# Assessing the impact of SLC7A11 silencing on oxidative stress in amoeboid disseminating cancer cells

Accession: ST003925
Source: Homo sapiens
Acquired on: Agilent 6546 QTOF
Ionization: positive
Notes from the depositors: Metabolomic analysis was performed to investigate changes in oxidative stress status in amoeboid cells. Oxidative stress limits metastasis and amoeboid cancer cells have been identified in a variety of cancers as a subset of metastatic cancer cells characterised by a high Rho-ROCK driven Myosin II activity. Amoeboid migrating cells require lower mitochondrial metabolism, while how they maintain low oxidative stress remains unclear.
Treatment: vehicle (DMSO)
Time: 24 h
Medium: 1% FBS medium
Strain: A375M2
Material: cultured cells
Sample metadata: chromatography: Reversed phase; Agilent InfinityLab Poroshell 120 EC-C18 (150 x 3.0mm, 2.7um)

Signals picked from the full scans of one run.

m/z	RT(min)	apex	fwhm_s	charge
416.088	8.79	5.2e3	9	-
130.064	8.81	2.9e4	9	-
117.069	8.81	1.1e4	8	-
160.074	8.81	8.5e3	8	-
1013.720	8.81	7.6e3	10	-
116.048	8.81	6.3e3	8	-
456.951	8.81	5.2e3	8	-
620.042	8.81	5.2e3	7	-
428.151	8.83	1.6e4	8	1
723.806	8.83	6.7e3	8	-
360.164	8.84	3.2e4	7	1
252.863	8.84	1.1e4	34	-
1038.126	8.86	9.3e3	9	-
218.938	8.86	8.0e3	20	-
1038.524	8.86	6.7e3	10	-
174.877	8.86	6.3e3	27	-
1037.920	8.86	5.7e3	11	1
357.070	8.88	2.5e4	7	1
643.375	8.88	2.2e4	6	1
865.270	8.88	1.6e4	9	3
741.806	8.88	1.3e4	8	-
865.102	8.88	1.3e4	9	3
176.090	8.88	8.7e3	5	-
742.378	8.88	7.7e3	5	-
1038.325	8.88	7.2e3	11	-
213.121	8.88	6.6e3	4	-
261.142	8.88	6.6e3	8	-
1038.720	8.88	6.4e3	10	-
259.072	8.88	5.7e3	10	-
230.888	8.88	5.3e3	16	-
247.073	8.88	5.3e3	7	-
216.121	8.89	3.4e4	5	1
742.092	8.89	1.3e4	7	-
741.949	8.89	1.2e4	9	-
741.664	8.89	1.1e4	8	-
319.134	8.89	7.6e3	5	-
865.111	8.89	7.5e3	10	3
926.551	8.89	7.1e3	7	1
140.949	8.89	6.7e3	19	-
335.088	8.89	6.4e3	6	-
159.064	8.89	5.8e3	7	-
649.209	8.89	5.8e3	4	-
667.949	8.89	5.7e3	6	1
115.038	8.89	5.5e3	9	-
438.151	8.91	1.6e4	7	1
742.236	8.91	7.3e3	9	-
349.066	8.91	6.6e3	7	-
673.422	8.91	5.7e3	8	1
422.174	8.91	5.6e3	5	-
199.142	8.91	5.3e3	7	-
215.137	8.93	3.1e4	6	1
169.132	8.93	2.8e4	6	1
281.078	8.93	2.8e4	6	1
143.080	8.93	2.6e4	6	-
479.022	8.93	1.8e4	5	1
144.101	8.93	1.2e4	6	-
141.064	8.93	9.6e3	7	-
196.915	8.93	9.2e3	11	-
523.204	8.93	8.5e3	5	-
633.004	8.93	7.9e3	6	-
311.106	8.93	7.2e3	6	-
179.116	8.93	6.9e3	5	-
1195.747	8.93	6.9e3	11	1
501.004	8.93	6.9e3	5	-
654.984	8.93	6.9e3	6	-
402.208	8.93	6.8e3	6	-
267.063	8.93	6.1e3	6	-
441.064	8.93	5.9e3	6	-
110.059	8.93	5.8e3	8	-
155.117	8.94	3.0e4	5	-
521.303	8.94	1.5e4	6	1
912.573	8.94	1.4e4	6	1
124.074	8.94	1.4e4	6	-
850.535	8.94	1.3e4	5	1
494.988	8.94	9.9e3	6	-
456.790	8.94	8.6e3	7	2
566.841	8.94	7.6e3	16	-
848.487	8.94	6.6e3	4	1
101.070	8.94	6.4e3	6	-
443.052	8.94	5.7e3	5	-
100.075	8.94	5.6e3	9	-
629.396	8.96	2.3e4	5	1
598.378	8.96	1.4e4	6	2
128.070	8.96	1.1e4	9	-
213.067	8.96	7.5e3	15	-
421.195	8.96	6.3e3	4	-
809.536	8.96	5.4e3	12	2
231.118	8.96	5.4e3	6	-
116.940	8.98	2.3e4	18	-
171.111	8.98	2.0e4	6	-
515.392	8.98	1.5e4	4	1
308.191	8.98	6.2e3	7	-
739.965	8.98	6.1e3	12	2
158.095	8.98	5.1e3	7	-
441.785	8.99	3.4e4	6	2
180.929	8.99	1.4e4	18	-
239.965	8.99	6.0e3	18	-
110.008	8.99	5.0e3	17	-
214.926	9.01	1.5e4	20	-
136.930	9.01	7.5e3	16	-
